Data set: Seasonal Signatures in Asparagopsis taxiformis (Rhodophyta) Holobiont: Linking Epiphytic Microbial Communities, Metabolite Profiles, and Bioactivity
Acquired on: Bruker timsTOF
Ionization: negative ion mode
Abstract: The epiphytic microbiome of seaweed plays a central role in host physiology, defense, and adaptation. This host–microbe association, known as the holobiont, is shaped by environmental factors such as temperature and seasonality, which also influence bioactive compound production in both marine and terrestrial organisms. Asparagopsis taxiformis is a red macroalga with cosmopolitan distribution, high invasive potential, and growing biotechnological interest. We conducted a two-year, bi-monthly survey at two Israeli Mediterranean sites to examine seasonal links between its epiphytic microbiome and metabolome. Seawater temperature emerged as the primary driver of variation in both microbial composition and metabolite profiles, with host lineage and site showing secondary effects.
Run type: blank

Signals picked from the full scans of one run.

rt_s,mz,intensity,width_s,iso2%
661,578.2698,9.9e3,14,-
661,522.3936,9.8e3,87,-
661,831.6763,9.5e3,73,-
661,705.5807,9.2e3,20,32
661,597.3688,7.6e3,40,22
661,716.6033,7.5e3,49,69
661,761.5799,6.9e3,62,41
661,850.5073,6.1e3,24,-
661,726.6259,5.9e3,35,-
661,729.6277,5.3e3,40,26
661,949.4320,4.7e3,13,45
661,515.2824,4.3e3,43,-
661,479.3058,3.8e3,46,63
661,647.3075,3.8e3,23,-
661,755.5292,3.6e3,25,57
661,740.6416,3.6e3,29,-
661,299.0453,3.4e3,82,-
661,705.4742,3.2e3,17,-
661,443.1423,3.2e3,50,-
661,925.3867,3.1e3,13,-
661,863.5898,3.0e3,13,-
661,721.5006,3.0e3,24,99
661,682.6351,2.9e3,43,-
661,664.6265,2.9e3,31,-
661,765.5559,2.8e3,36,-
661,657.3363,2.8e3,42,-
661,797.5552,2.6e3,24,-
661,585.3614,2.4e3,66,-
661,719.6837,2.4e3,13,-
661,719.1477,2.3e3,11,-
661,129.0559,2.3e3,65,-
661,718.9939,2.2e3,13,-
661,718.9048,2.2e3,9,-
661,717.5757,2.2e3,31,-
661,174.8414,2.1e3,56,-
661,455.2726,2.1e3,57,-
661,421.1496,2.1e3,129,-
661,705.0022,2.1e3,11,-
661,927.3856,2.1e3,9,-
661,601.3550,2.1e3,42,-
661,718.8235,2.0e3,11,-
661,718.7578,2.0e3,12,-
661,718.7231,2.0e3,9,-
661,618.2820,2.0e3,9,-
661,705.7856,2.0e3,9,-
661,719.8810,1.9e3,9,-
661,714.5829,1.9e3,37,-
661,705.1045,1.9e3,13,-
661,704.8418,1.8e3,10,-
661,763.4615,1.8e3,11,-
661,704.8194,1.8e3,9,-
661,719.0335,1.7e3,13,-
661,742.6565,1.7e3,19,-
661,236.1061,1.7e3,62,-
661,735.4422,1.6e3,17,-
661,671.3509,1.6e3,14,-
663,704.3005,1.3e6,14,5
663,312.2917,4.1e5,14,2
663,773.5431,1.4e5,12,12
663,787.5587,1.1e5,12,13
663,239.0783,3.8e4,63,11
663,763.5144,3.8e4,13,39
663,653.4602,2.9e4,24,54
663,409.0125,2.6e4,14,-
663,598.2762,2.2e4,14,-
663,727.5376,1.7e4,13,14
663,658.2933,1.6e4,14,-
663,821.5435,1.0e4,18,-
663,677.4504,9.9e3,38,33
663,569.3301,8.9e3,18,52
663,638.2890,7.5e3,14,-
663,680.6205,7.3e3,30,-
663,715.6104,7.1e3,68,-
663,835.5593,7.0e3,19,-
663,704.5740,6.2e3,30,-
663,935.4161,6.0e3,13,54
663,417.3414,5.5e3,66,-
663,840.4787,5.4e3,26,57
663,509.2623,5.3e3,109,33
663,127.0017,5.1e3,37,-
663,723.4558,4.9e3,63,28
663,804.5020,4.4e3,30,-
663,719.5513,4.4e3,19,-
663,710.2657,4.2e3,11,-
663,864.5232,4.2e3,35,-
663,525.3115,4.1e3,63,-
663,710.6313,4.0e3,30,-
663,849.5734,3.9e3,13,-
663,357.3203,3.7e3,44,-
663,121.0299,3.6e3,22,-
663,737.4719,3.6e3,40,-
663,174.0774,3.1e3,19,-
663,700.6036,3.1e3,29,-
663,452.0189,3.0e3,7,-
663,845.6374,3.0e3,36,-
663,639.5215,2.9e3,38,-
663,561.4395,2.6e3,51,-
663,555.2678,2.4e3,108,-
663,755.4273,2.3e3,30,-
663,311.1182,2.2e3,55,-
663,704.9748,2.2e3,12,-
663,719.7094,2.2e3,15,-
663,738.6263,2.1e3,26,-
663,722.3021,2.1e3,12,-
663,718.9646,2.0e3,11,-
663,719.8490,2.0e3,11,-
663,288.7793,2.0e3,39,-
663,704.9376,2.0e3,11,-
663,666.3063,1.9e3,25,-
663,719.9100,1.8e3,11,-
663,740.2192,1.8e3,11,-
663,938.4052,1.8e3,11,-
663,738.2216,1.7e3,11,-
663,705.9521,1.7e3,9,-
663,539.3920,1.7e3,22,-
663,779.5723,1.7e3,26,-
665,648.3122,1.5e4,11,-
665,668.3189,1.1e4,10,-
665,662.3286,8.6e3,8,-
665,221.0677,4.3e3,52,-
665,682.3344,3.8e3,10,-
665,141.0173,3.7e3,44,-
665,157.1237,3.6e3,59,-
665,501.4165,3.4e3,54,-
665,383.1756,2.8e3,66,-
665,199.1708,2.6e3,66,-
665,735.5286,2.5e3,69,-
665,811.5141,2.4e3,27,-
665,411.1704,2.1e3,102,-
665,773.6348,2.1e3,35,-
665,713.4268,2.1e3,19,-
665,733.4359,1.9e3,26,-
665,839.5453,1.8e3,17,-
665,878.5381,1.7e3,26,-
665,705.6768,1.7e3,11,-
665,705.8432,1.7e3,11,-
665,705.8761,1.6e3,13,-
665,825.6469,1.6e3,11,-
667,633.2883,1.8e3,23,-
667,747.3498,1.7e3,12,-
668,311.2961,8.4e3,9,-
668,692.2642,2.0e3,5,-
669,419.1523,4.8e3,70,-
669,732.3318,4.3e3,22,-
669,680.4780,1.7e3,53,-
670,746.3476,3.9e3,23,-
671,337.3117,2.0e3,4,-
671,801.5717,1.8e3,21,-
673,434.3095,2.5e4,7,-
673,343.0207,3.3e3,5,-
673,232.9252,2.2e3,48,-
673,627.5212,2.2e3,32,-
675,704.5728,3.4e3,17,-
675,598.5425,2.1e3,12,-
676,613.5068,1.8e3,28,-
676,566.2875,1.6e3,15,-
678,302.9884,2.2e3,11,-
683,282.2810,2.7e4,10,-
683,353.3434,3.6e3,12,-
683,529.4640,3.0e3,29,-
684,672.2745,4.9e3,11,-
684,799.5578,2.5e3,41,-
684,326.2710,2.2e3,10,-
684,703.2995,1.8e3,11,-
685,686.3098,1.3e5,11,5
685,700.3254,4.5e4,12,7
685,476.2766,2.9e3,17,-
685,391.0213,1.9e3,10,-
687,676.2805,1.5e4,12,33
687,496.2831,2.8e3,12,-
687,556.3023,1.6e3,5,-
688,517.2904,1.8e3,12,-
689,813.5739,1.8e3,19,-
690,789.5299,1.8e3,14,-
694,314.8943,2.3e3,15,-
695,290.9041,2.4e3,12,-
695,234.9214,2.3e3,22,-
696,154.9477,5.1e3,45,-
696,172.9583,5.0e3,71,-
698,237.9164,5.4e3,15,-
698,174.9540,2.7e3,18,-
699,156.9438,1.7e3,18,-
700,236.9167,3.6e4,14,-
700,376.8570,4.2e3,12,-
700,239.9122,3.2e3,13,-
700,316.8901,2.9e3,14,-
701,178.9455,6.8e3,13,-
701,318.8862,4.4e3,9,-
701,240.9089,4.2e3,14,-
701,180.9411,3.7e3,11,-
701,378.8531,3.0e3,11,-
701,298.8798,2.1e3,8,-
701,525.2117,2.1e3,11,-
701,374.8614,1.8e3,9,-
702,238.9127,1.9e4,13,-
702,176.9498,4.5e3,19,-
702,134.8950,2.6e3,23,-
702,100.9681,2.2e3,11,-
704,158.9390,2.7e3,14,-
704,276.8756,1.8e3,12,-
705,134.9734,2.6e3,62,-
705,180.9269,2.4e3,25,-
706,727.5383,1.9e3,27,-
707,119.9473,2.7e3,19,-
707,156.9555,2.1e3,18,-
708,304.8589,1.7e3,9,-
709,368.8372,1.9e3,13,-
711,246.8988,5.8e3,22,-
711,680.6213,1.6e3,10,-
712,286.8915,5.2e3,18,-
712,354.8604,2.8e3,16,-
712,410.8235,1.8e3,9,-
713,120.9489,3.1e3,18,-
714,352.8633,6.4e3,23,-
714,248.8962,1.9e3,19,-
714,288.8886,1.7e3,20,-
715,118.9520,8.1e3,19,-
715,392.8572,4.7e3,23,-
715,458.8291,3.1e3,46,-
715,116.9727,2.6e3,34,-
715,474.8490,1.9e3,46,-
716,608.7935,1.8e3,14,-
718,145.9711,2.5e3,15,-
718,498.8209,1.8e3,10,-
719,652.7910,2.0e3,27,-
719,646.7872,1.6e3,23,-
720,434.8557,4.5e3,48,-
722,702.7526,1.7e3,11,-
724,580.8143,2.9e3,37,-
724,562.8014,2.5e3,37,-
724,331.8954,1.8e3,25,-
726,334.8972,3.6e4,43,-
726,693.7652,2.8e3,24,-
726,556.8012,2.1e3,52,-
726,690.7620,1.9e3,26,-
726,534.8175,1.8e3,48,-
727,440.8615,1.9e4,33,-
727,546.8264,5.8e3,32,-
727,456.8359,5.0e3,38,-
727,840.7012,2.4e3,32,-
727,142.9965,2.1e3,107,-
727,662.7712,2.0e3,36,-
727,743.7443,1.7e3,14,-
728,206.9505,1.5e4,57,-
728,140.9785,4.3e3,52,-
728,628.7727,3.4e3,29,-
728,771.7456,2.8e3,22,-
728,694.7625,2.3e3,24,-
728,567.8037,2.2e3,24,-
728,526.8308,2.1e3,21,-
728,734.7370,1.9e3,32,-
728,758.7541,1.9e3,30,-
728,626.7912,1.8e3,28,-
728,735.7542,1.7e3,11,-
729,718.7631,6.9e3,27,-
729,665.7817,5.9e3,24,-
729,559.8167,5.4e3,27,-
729,482.8721,2.1e3,37,-
730,612.7988,1.7e4,28,-
730,122.9679,1.0e4,54,-
730,350.8711,5.8e3,52,-
730,375.8710,4.8e3,35,-
730,376.9076,4.0e3,47,-
730,587.8002,3.9e3,25,-
730,620.7865,3.8e3,25,-
730,673.7684,3.2e3,24,-
730,596.7862,1.9e3,38,-
730,648.7702,1.7e3,21,-
731,506.8337,1.3e4,32,-
731,579.8132,7.1e3,24,-
731,685.7784,4.8e3,20,-
731,355.8745,3.6e3,26,-
731,738.7595,2.9e3,24,-
731,726.7502,2.8e3,28,-
731,160.9498,2.4e3,46,-
731,791.7423,2.2e3,19,-
731,381.8741,2.2e3,43,-
731,114.9348,2.1e3,51,-
731,679.7727,2.0e3,27,-
731,779.7320,1.8e3,22,-
732,400.8692,4.8e4,35,-
732,228.9325,2.4e4,56,-
732,347.8875,1.6e4,27,-
732,408.8568,5.2e3,33,-
732,930.6912,3.6e3,27,-
732,522.8076,3.0e3,39,-
732,746.7486,2.2e3,21,-
732,732.7547,2.0e3,24,-
732,351.8916,2.0e3,31,-
732,348.3893,1.7e3,21,-
733,294.9046,2.8e4,42,-
733,367.8837,1.4e4,28,-
733,824.7269,8.3e3,29,-
733,632.7957,6.6e3,24,-
733,416.8432,6.5e3,40,-
733,417.8621,4.8e3,39,-
733,416.9003,3.7e3,40,-
733,246.9432,2.3e3,54,-
733,401.3716,2.1e3,24,-
733,428.8553,2.1e3,38,-
733,376.8903,2.1e3,18,-
733,425.8499,2.0e3,47,-
733,335.9005,1.8e3,33,-
735,144.9758,2.5e4,48,-
735,100.9859,1.9e4,52,-
735,312.9151,1.3e4,46,-
735,640.7827,4.5e3,26,-
735,310.9360,3.3e3,44,-
735,178.9635,1.8e3,37,-
736,384.8773,4.9e3,40,-
736,540.8216,2.6e3,44,-
736,670.7599,1.6e3,44,-
737,364.8771,2.3e3,58,-
737,629.7901,1.9e3,28,-
738,188.9398,3.7e4,59,-
738,162.9605,4.1e3,54,-
738,641.7799,2.1e3,35,-
738,576.8076,1.7e3,33,-
740,373.8861,2.6e3,45,-
740,166.9578,2.3e3,55,-
740,184.9685,1.6e3,30,-
741,141.0173,4.7e3,127,-
741,270.9432,2.8e3,59,-
741,204.9712,2.1e3,138,-
741,470.8418,2.1e3,54,-
741,564.7939,2.0e3,56,-
741,376.8684,1.8e3,22,-
741,555.8104,1.7e3,25,-
742,310.8785,4.2e3,54,-
742,195.9063,2.1e3,97,-
744,344.8784,1.7e3,28,-
745,272.8842,2.2e3,84,-
746,176.8956,1.7e3,52,-
750,436.8436,2.4e3,54,-
751,194.9064,1.1e4,93,-
752,330.8804,2.1e3,67,-
752,397.8610,1.9e3,31,-
752,402.8707,1.7e3,35,-
755,450.8405,1.9e3,32,-
756,370.8737,2.4e3,82,-
763,224.9164,2.2e3,78,-
768,264.9090,2.4e3,80,-
796,217.0036,2.8e3,51,-
808,288.8881,2.6e3,72,-
810,328.8813,4.3e3,58,-
810,222.9155,4.2e3,57,-
810,291.8968,3.0e3,26,-
811,500.8164,2.1e3,88,-
812,397.8613,1.8e3,18,-
814,394.8520,4.6e3,53,-
814,367.8834,2.4e3,18,-
814,156.9435,1.8e3,40,-
815,506.8332,3.4e3,39,-
815,417.8583,2.4e3,20,-
815,344.8783,2.3e3,30,-
816,434.8493,3.0e3,54,-
816,450.8409,2.1e3,16,-
817,612.7981,2.2e3,42,-
817,546.8262,1.9e3,26,-
818,347.8874,2.7e3,29,-
818,311.8935,2.2e3,22,-
818,246.9310,1.6e3,29,-
819,400.8690,1.4e4,39,-
819,144.9651,4.1e3,15,-
820,246.9430,1.6e3,32,-
821,299.0452,2.8e3,14,-
821,407.0172,2.4e3,9,-
822,239.0783,3.3e4,9,8
822,261.0604,8.0e3,9,-
822,221.0676,6.3e3,8,-
822,301.0529,4.7e3,8,-
822,341.0459,2.0e3,7,-
824,182.9891,4.0e3,17,-
824,140.9785,3.7e3,48,-
824,343.0635,2.1e3,5,-
824,512.9810,1.9e3,7,-
824,321.0812,1.6e3,6,-
825,293.1767,7.4e4,6,-
825,236.1061,1.9e4,6,-
825,221.1548,1.3e4,6,-
825,220.1473,8.9e3,6,-
825,315.1587,5.5e3,6,-
825,355.1504,2.6e3,5,-
827,456.8361,2.3e3,45,-
828,440.8615,5.9e3,38,-
829,166.9578,2.4e3,54,-
829,458.8288,1.7e3,38,-
830,244.9066,3.7e3,46,-
830,157.1240,1.7e3,4,-
832,416.8431,3.6e3,41,-
835,277.1850,1.0e4,8,-
835,209.1551,2.8e3,5,-
836,392.8566,1.9e3,33,-
837,235.1220,1.8e4,5,-
837,221.1551,9.7e3,7,-
837,292.1928,7.1e3,5,-
837,265.1486,3.0e3,5,-
837,328.1699,2.6e3,4,-
837,244.8755,2.1e3,42,-
838,291.2006,7.7e3,6,-
